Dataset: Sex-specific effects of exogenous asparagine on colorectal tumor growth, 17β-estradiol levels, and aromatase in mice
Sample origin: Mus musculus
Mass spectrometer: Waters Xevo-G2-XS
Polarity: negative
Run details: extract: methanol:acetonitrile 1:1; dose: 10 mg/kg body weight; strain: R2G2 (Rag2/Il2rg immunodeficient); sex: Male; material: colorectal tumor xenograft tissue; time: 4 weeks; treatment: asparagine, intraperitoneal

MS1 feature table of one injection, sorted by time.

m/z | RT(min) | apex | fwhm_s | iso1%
152.000 | 2.70 | 3.3e3 | 6 | -
836.255 | 2.70 | 2.8e3 | 5 | 36
305.347 | 2.70 | 2.6e3 | 4 | -
305.246 | 2.70 | 2.5e3 | 4 | -
306.435 | 2.70 | 1.6e3 | 3 | -
746.514 | 2.70 | 1.2e3 | 5 | -
1103.356 | 2.70 | 1.2e3 | 5 | 69
1172.368 | 2.70 | 1.1e3 | 3 | 48
321.094 | 2.70 | 3.7e3 | 3 | 17
757.463 | 2.71 | 1.7e3 | 3 | -
362.021 | 2.71 | 1.0e3 | 7 | -
168.012 | 2.71 | 9.7e2 | 8 | -
248.974 | 2.72 | 4.0e3 | 2 | -
1185.734 | 2.72 | 2.9e3 | 4 | 63
570.165 | 2.72 | 2.8e3 | 3 | -
592.366 | 2.72 | 1.0e3 | 3 | 75
528.337 | 2.72 | 9.5e2 | 4 | -
490.360 | 2.72 | 2.2e3 | 3 | 27
360.023 | 2.72 | 1.5e3 | 7 | -
167.017 | 2.72 | 1.2e3 | 5 | -
329.083 | 2.72 | 1.2e3 | 3 | -
593.370 | 2.72 | 1.0e3 | 5 | 59
758.464 | 2.72 | 9.5e2 | 2 | 72
488.349 | 2.73 | 3.1e3 | 3 | 35
755.444 | 2.73 | 2.4e3 | 4 | 44
769.529 | 2.73 | 1.4e3 | 3 | -
311.292 | 2.73 | 1.3e3 | 4 | 31
851.662 | 2.73 | 3.8e3 | 5 | 44
1187.749 | 2.73 | 2.8e3 | 5 | 57
309.279 | 2.74 | 3.2e3 | 4 | 30
524.327 | 2.74 | 2.7e3 | 3 | 24
1159.716 | 2.74 | 1.7e3 | 4 | 68
307.262 | 2.74 | 1.1e3 | 4 | -
522.311 | 2.74 | 9.2e2 | 3 | -
729.426 | 2.74 | 7.1e3 | 4 | 34
727.413 | 2.74 | 4.9e3 | 6 | 43
799.665 | 2.74 | 2.6e3 | 12 | -
222.026 | 2.74 | 2.6e3 | 3 | -
996.523 | 2.74 | 2.5e3 | 5 | 55
196.027 | 2.74 | 2.1e3 | 7 | -
